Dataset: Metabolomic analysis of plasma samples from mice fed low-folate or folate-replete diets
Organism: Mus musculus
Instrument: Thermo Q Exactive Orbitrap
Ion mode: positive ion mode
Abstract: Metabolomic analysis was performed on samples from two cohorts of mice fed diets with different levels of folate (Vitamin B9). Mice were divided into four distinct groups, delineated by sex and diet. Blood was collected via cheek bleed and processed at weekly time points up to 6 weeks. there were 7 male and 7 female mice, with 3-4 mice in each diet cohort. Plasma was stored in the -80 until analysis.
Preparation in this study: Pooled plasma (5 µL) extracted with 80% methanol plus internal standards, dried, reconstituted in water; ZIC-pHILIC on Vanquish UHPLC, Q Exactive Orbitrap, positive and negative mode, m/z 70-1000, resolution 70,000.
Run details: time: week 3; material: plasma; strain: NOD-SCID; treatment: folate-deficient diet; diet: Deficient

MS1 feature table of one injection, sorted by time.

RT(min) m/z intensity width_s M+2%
17.69 374.857 8.4e4 10 -
17.69 358.880 7.7e4 6 -
17.69 398.872 7.5e4 5 -
17.69 226.904 7.5e4 8 -
17.71 163.133 1.0e5 186 -
17.71 356.855 9.4e4 13 -
17.71 308.886 9.0e4 11 -
17.75 236.073 3.3e5 148 -
17.75 228.007 1.1e5 13 -
17.75 129.139 7.2e4 12 -
17.79 250.178 1.4e5 11 -
17.81 194.115 3.9e5 34 -
17.86 84.044 1.2e5 26 -
17.88 784.734 2.4e5 20 -
17.88 180.964 2.0e5 29 -
17.90 214.149 2.1e5 23 -
17.90 729.791 1.9e5 24 -
17.90 976.664 1.9e5 17 -
17.90 146.165 1.1e5 51 -
17.90 699.794 8.4e4 8 -
17.92 603.819 4.1e5 16 -
17.92 928.756 3.9e5 16 -
17.92 213.036 2.3e5 20 -
17.92 948.764 2.2e5 19 -
17.92 824.765 1.7e5 23 -
17.92 866.725 1.7e5 9 -
17.92 939.747 1.4e5 12 -
17.92 226.936 1.2e5 17 -
17.94 179.065 5.3e5 22 -
17.94 707.810 4.1e5 13 -
17.94 234.928 3.9e5 14 -
17.94 497.855 3.7e5 15 -
17.94 128.936 3.7e5 8 -
17.94 968.772 3.5e5 14 -
17.94 954.682 3.2e5 16 -
17.94 709.782 3.1e5 13 -
17.94 203.223 2.9e5 207 -
17.94 817.719 2.2e5 14 -
17.94 751.772 2.1e5 16 -
17.94 84.963 2.1e5 8 -
17.94 897.755 2.1e5 9 -
17.94 274.935 2.0e5 14 -
17.94 234.821 2.0e5 15 -
17.94 793.764 1.8e5 19 -
17.94 531.831 1.8e5 14 -
17.94 815.746 1.7e5 10 -
17.94 362.023 1.7e5 22 -
17.94 235.128 1.6e5 12 -
17.94 848.717 1.4e5 20 -
17.94 175.090 1.4e5 24 -
17.94 275.028 1.3e5 16 -
17.94 358.881 1.2e5 9 -
17.96 171.099 7.1e5 22 -
17.96 466.841 6.3e5 12 -
17.96 612.836 4.3e5 14 -
17.96 583.810 3.8e5 13 -
17.96 645.810 3.5e5 14 -
17.96 667.791 3.2e5 14 -
17.96 990.756 3.2e5 15 -
17.96 749.800 3.1e5 8 -
17.96 791.792 2.9e5 15 -
17.96 811.800 2.6e5 13 -
17.96 169.980 2.3e5 17 -
17.96 802.782 2.0e5 24 -
17.96 286.928 1.7e5 22 -
17.96 593.806 1.7e5 12 -
17.96 712.256 9.8e4 13 -
17.96 582.839 9.3e4 8 -
17.98 499.828 8.5e5 13 -
17.98 541.820 8.3e5 13 -
17.98 698.765 8.3e5 14 -
17.98 466.856 6.5e5 13 -
17.98 526.883 6.2e5 14 -
17.98 539.847 6.0e5 10 -
17.98 760.791 5.9e5 12 -
17.98 550.838 5.7e5 13 -
17.98 804.757 5.7e5 12 -
17.98 711.754 5.1e5 16 -
17.98 413.860 5.1e5 13 -
17.98 477.846 5.0e5 12 -
17.98 696.818 4.6e5 15 -
17.98 844.773 4.2e5 13 -
17.98 528.855 4.1e5 15 -
17.98 213.109 4.0e5 21 -
17.98 572.805 4.0e5 10 -
17.98 634.819 3.9e5 17 -
17.98 687.800 3.6e5 9 -
17.98 601.847 3.5e5 10 -
17.98 594.802 3.4e5 13 -
17.98 656.801 3.3e5 17 -
17.98 740.782 2.9e5 14 -
17.98 833.783 2.4e5 14 -
17.98 853.792 2.3e5 12 -
17.98 248.931 2.3e5 9 -
17.98 610.864 2.0e5 13 -
17.98 455.864 2.0e5 14 -
17.98 526.831 1.9e5 10 -
17.98 542.321 1.8e5 10 -
17.98 136.022 1.8e5 236 -
17.98 778.827 1.7e5 8 -
17.98 758.818 1.4e5 8 -
17.98 111.055 1.3e5 279 -
17.98 73.196 1.3e5 13 -
17.98 700.765 1.2e5 22 -
18.00 716.828 8.3e5 13 -
18.00 393.863 6.9e5 10 -
18.00 561.828 6.5e5 12 -
18.00 782.773 6.1e5 14 -
18.00 826.738 5.2e5 9 -
18.00 800.810 4.8e5 14 -
18.00 665.820 4.8e5 13 -
18.00 742.755 4.5e5 15 -
18.00 780.800 4.4e5 9 -
18.00 464.857 3.6e5 10 -
18.00 685.827 3.4e5 12 -
18.00 718.801 3.2e5 17 -
18.00 727.818 3.2e5 10 -
18.00 875.773 3.0e5 13 -
18.00 731.751 3.0e5 26 -
18.00 917.766 2.7e5 19 -
18.00 886.764 2.2e5 8 -
18.00 769.809 2.2e5 13 -
18.00 214.028 2.1e5 23 -
18.00 559.855 2.0e5 9 -
18.00 888.738 2.0e5 13 -
18.00 910.721 2.0e5 16 -
18.00 292.921 1.6e5 17 -
18.00 500.330 1.5e5 10 -
18.00 413.266 1.5e5 30 -
18.00 504.848 1.5e5 9 -
18.00 762.763 1.4e5 22 -
18.00 697.320 1.4e5 7 -
18.02 581.837 7.0e5 13 -
18.02 435.855 7.0e5 14 -
18.02 906.774 6.4e5 14 -
18.02 519.839 5.7e5 13 -
18.02 296.051 5.0e5 26 -
18.02 678.768 4.6e5 19 -
18.02 234.908 4.2e5 14 -
18.02 274.898 4.1e5 14 -
18.02 950.737 2.9e5 17 -
18.02 870.700 2.9e5 19 -
18.02 128.937 2.9e5 13 -
18.02 813.774 2.5e5 15 -
18.02 771.782 2.4e5 17 -
18.02 121.966 2.3e5 279 -
18.02 274.789 2.1e5 13 -
18.02 932.702 1.8e5 23 -
18.02 340.860 1.7e5 14 -
18.02 822.741 1.7e5 7 -
18.02 846.744 1.3e5 6 -
18.02 895.783 1.3e5 21 -
18.04 822.792 6.5e5 15 -
18.04 605.792 5.9e5 16 -
18.04 623.828 4.6e5 14 -
18.04 625.786 4.2e5 22 -
18.04 256.059 4.2e5 27 -
18.04 884.792 4.0e5 14 -
18.04 643.837 3.0e5 13 -
18.04 360.878 2.7e5 7 -
18.04 128.963 2.6e5 21 -
18.04 694.845 2.5e5 14 -
18.04 837.722 2.3e5 14 -
18.04 447.347 2.2e5 19 -
18.04 970.746 1.9e5 10 -
18.04 842.799 1.9e5 5 -
18.04 317.997 1.8e5 20 -
18.04 519.822 1.7e5 9 -
18.04 268.893 1.5e5 13 -
18.04 923.683 1.2e5 9 -
18.06 252.025 6.8e5 24 -
18.06 959.755 2.9e5 17 -
18.06 864.781 2.4e5 19 -
18.06 100.076 1.5e5 152 -
18.06 123.964 1.4e5 255 -
18.06 465.886 1.2e5 13 -
18.08 131.107 1.9e5 463 -
18.08 855.764 1.8e5 21 -
18.08 189.149 9.7e4 17 -
18.08 208.191 9.3e4 111 -
18.08 140.118 8.5e4 116 -
18.10 140.972 2.1e5 29 -
18.10 253.059 1.8e5 23 -
18.10 908.749 1.7e5 9 -
18.12 199.181 1.1e5 119 -
18.12 835.755 9.5e4 7 -
18.13 189.113 1.0e5 106 -
18.15 192.168 2.6e5 512 -
18.15 327.008 2.0e5 125 -
18.17 173.154 1.4e5 120 -
18.19 146.165 1.1e5 88 -
18.19 316.188 9.4e4 14 -
18.19 105.954 7.5e4 113 -
18.21 250.177 9.9e4 16 -
18.23 650.787 8.8e4 7 -
18.25 408.890 1.3e5 8 -
18.25 597.805 9.4e4 6 -
18.25 136.062 7.9e4 108 -
18.27 324.908 7.2e5 12 -
18.27 430.872 4.0e5 11 -
18.27 228.007 3.5e5 18 -
18.27 192.965 2.8e5 14 -
18.27 470.865 2.7e5 13 -
18.27 536.837 2.4e5 11 -
18.27 642.800 2.1e5 10 -
18.27 576.828 1.3e5 8 -
18.27 182.949 9.8e4 13 -
18.27 257.936 8.8e4 14 -
18.27 218.944 8.1e4 12 -
18.27 492.873 7.2e4 7 -
18.29 364.900 4.7e5 11 -
18.29 152.972 1.9e5 14 -
18.29 620.819 9.3e4 6 -
18.29 598.837 9.2e4 5 -
18.29 748.763 7.5e4 10 -
18.31 250.892 5.5e5 11 -
18.31 348.927 2.0e5 10 -
18.31 414.898 1.7e5 8 -
18.31 520.863 1.2e5 8 -
18.31 454.891 1.1e5 10 -
18.31 682.791 1.1e5 6 -
18.31 130.159 8.0e4 112 -
18.31 626.826 7.7e4 7 -
18.33 242.963 2.7e5 11 -
18.33 308.934 1.8e5 8 -
18.33 568.784 1.4e5 13 -
18.33 111.979 9.3e4 12 -
18.35 290.884 6.0e5 43 -
18.35 396.848 2.8e5 15 -
18.35 502.813 1.5e5 15 -
18.35 138.919 1.3e5 29 -
18.37 356.856 3.8e5 18 -
18.37 518.787 1.2e5 13 -
18.37 674.747 1.1e5 10 -
18.37 97.006 7.8e4 12 -
18.39 462.820 2.1e5 15 -
18.39 584.759 1.0e5 13 -
18.39 141.110 7.2e4 21 -
18.41 184.920 2.5e5 46 -
18.41 160.967 9.1e4 47 -
18.41 292.882 8.7e4 22 -
18.43 372.830 3.4e5 32 -
18.43 218.103 2.2e5 23 -
18.43 478.794 2.1e5 24 -
18.43 412.822 2.1e5 32 -
18.43 229.120 1.0e5 19 -
18.43 130.952 9.2e4 11 -
18.43 600.732 9.0e4 28 -
18.43 374.827 9.0e4 26 -
18.43 266.151 8.6e4 36 -
18.43 127.953 8.6e4 11 -
18.43 259.130 8.3e4 23 -
18.45 251.054 7.3e5 55 -
18.45 78.956 6.3e5 21 -
18.45 146.926 4.1e5 21 -
18.48 252.049 8.6e5 55 -
18.48 200.894 2.3e5 28 -
18.48 494.768 1.9e5 26 -
18.48 224.913 1.6e5 27 -
18.48 143.927 9.5e4 13 -
18.48 422.176 8.0e4 56 -
18.52 210.089 1.4e5 27 -
18.52 200.921 8.2e4 22 -
18.52 250.064 8.1e4 39 -
18.54 178.873 8.1e5 16 -
18.54 198.923 6.0e5 21 -
18.54 282.839 5.3e5 22 -
18.54 96.928 2.8e5 15 -
18.54 314.787 1.0e5 10 -
18.54 277.095 9.6e4 26 -
18.54 460.744 8.9e4 17 -
18.54 240.887 7.9e4 19 -
18.56 322.832 4.2e5 23 -
18.56 298.813 3.5e5 16 -
18.56 388.803 3.1e5 23 -
18.56 216.868 2.0e5 16 -
18.56 288.007 1.3e5 17 -
18.56 354.780 1.2e5 13 -
18.56 205.086 1.1e5 117 -
18.56 300.811 1.0e5 18 -
18.56 163.133 9.0e4 114 -
18.56 340.804 8.9e4 19 -
18.56 253.052 7.8e4 46 -
18.56 632.679 7.7e4 17 -
18.56 406.775 7.3e4 15 -
18.56 430.794 7.2e4 21 -
18.58 338.806 2.8e5 18 -
18.58 404.777 2.4e5 19 -
18.58 212.084 2.0e5 33 -
18.58 428.796 2.0e5 26 -
18.58 510.742 1.6e5 21 -
18.58 526.716 1.4e5 16 -
18.58 420.751 1.3e5 16 -
18.58 284.837 1.3e5 21 -
18.58 324.830 1.1e5 22 -
18.58 616.706 9.4e4 19 -
18.58 550.735 7.6e4 19 -
18.60 390.801 9.8e4 24 -
18.62 232.040 1.1e5 32 -
18.62 446.768 8.5e4 16 -
18.64 421.173 3.2e5 50 -
18.64 444.770 1.6e5 19 -
18.64 308.856 9.5e4 29 -
18.64 429.240 9.2e4 35 -
18.66 332.162 9.1e4 39 -
18.70 306.858 5.1e5 33 -
18.70 331.002 9.0e4 39 -
18.70 212.174 8.4e4 10 -
18.70 199.169 7.9e4 109 -
18.72 266.866 5.3e5 33 -
18.76 158.154 2.0e5 292 -
18.76 268.864 9.1e4 27 -
18.78 212.178 1.2e5 40 -
18.80 250.892 4.7e5 29 -
18.80 149.060 9.5e4 113 -
18.96 277.199 8.1e4 105 -
18.98 212.014 1.3e5 30 -
18.98 113.071 9.7e4 112 -
18.98 461.138 7.5e4 89 -
19.00 117.091 5.8e5 94 -
19.00 234.918 3.9e5 69 -
19.00 217.107 1.0e5 105 -
19.02 173.137 9.5e4 90 -
19.02 181.939 7.8e4 43 -
19.02 138.055 7.7e4 106 -
19.02 673.229 7.3e4 92 -
19.04 218.896 9.8e4 47 -
19.04 384.221 7.3e4 88 -
19.06 186.124 1.4e5 277 -
19.06 150.027 1.4e5 116 -
19.06 74.060 1.1e5 117 -
19.12 249.185 7.9e4 98 -
19.14 212.033 1.7e5 70 -
19.16 212.174 1.1e5 6 -
19.16 803.287 8.3e4 10 -
19.18 233.915 2.6e5 110 -
19.18 145.986 9.6e4 113 -
19.20 212.012 1.4e5 7 -
19.22 172.133 7.7e5 113 -
19.25 128.082 8.2e4 112 -
19.27 146.980 8.4e5 69 -
19.27 175.119 2.4e5 79 -
19.27 209.069 1.1e5 79 -
19.29 212.177 1.5e5 39 -
19.31 166.975 1.2e5 62 -
19.33 313.175 1.3e5 83 -
19.35 462.146 1.7e5 311 -
19.35 164.930 8.0e4 64 -
19.37 202.922 1.7e5 68 -
19.37 125.107 8.4e4 115 -
19.41 126.103 3.0e5 278 -
19.41 329.005 2.1e5 333 -
19.41 168.138 2.0e5 113 -
19.41 193.134 1.3e5 84 -
19.43 154.044 1.1e5 108 -
19.45 109.101 1.5e5 115 -
19.45 212.109 1.3e5 86 -
19.47 88.076 7.2e5 305 -
19.47 371.101 1.2e5 116 -
19.49 268.893 8.3e4 69 -
19.51 202.180 1.9e5 292 -
19.51 186.944 1.5e5 64 -
19.55 290.269 1.2e5 122 -
19.55 128.071 7.6e4 109 -
19.59 240.142 8.0e4 68 -
19.61 155.107 2.7e5 115 -
19.63 276.196 3.3e5 108 -
19.63 194.118 2.3e5 100 -
19.63 74.096 1.3e5 116 -
19.65 174.001 9.7e4 40 -
19.67 352.921 1.3e5 43 -
19.67 163.075 8.4e4 90 -
19.69 215.094 1.8e5 81 -
19.69 274.932 8.0e4 43 -
19.71 383.217 3.2e5 85 -
19.71 297.960 1.1e5 51 -
19.71 256.983 7.3e4 39 -
19.73 123.040 2.0e5 83 -
19.73 139.050 1.0e5 91 -
19.75 261.121 1.0e5 53 -
19.75 144.066 8.3e4 110 -
19.77 236.073 3.6e5 58 -
19.77 143.040 2.9e5 84 -
19.77 213.094 2.1e5 89 -
19.79 445.164 4.5e5 45 -
19.79 296.926 1.7e5 62 -
19.79 97.991 1.1e5 79 -
19.79 120.024 1.0e5 62 -
19.79 84.044 7.9e4 109 -
19.79 274.994 7.9e4 57 -
19.79 304.899 7.5e4 58 -
19.79 378.874 7.3e4 72 -
19.79 129.066 7.2e4 109 -
19.81 152.047 3.3e5 114 -
19.81 400.243 1.5e5 88 -
19.81 197.017 1.1e5 53 -
19.81 173.117 1.0e5 110 -
19.81 164.067 8.3e4 77 -
19.83 351.937 1.9e5 43 -
19.83 382.876 8.5e4 51 -
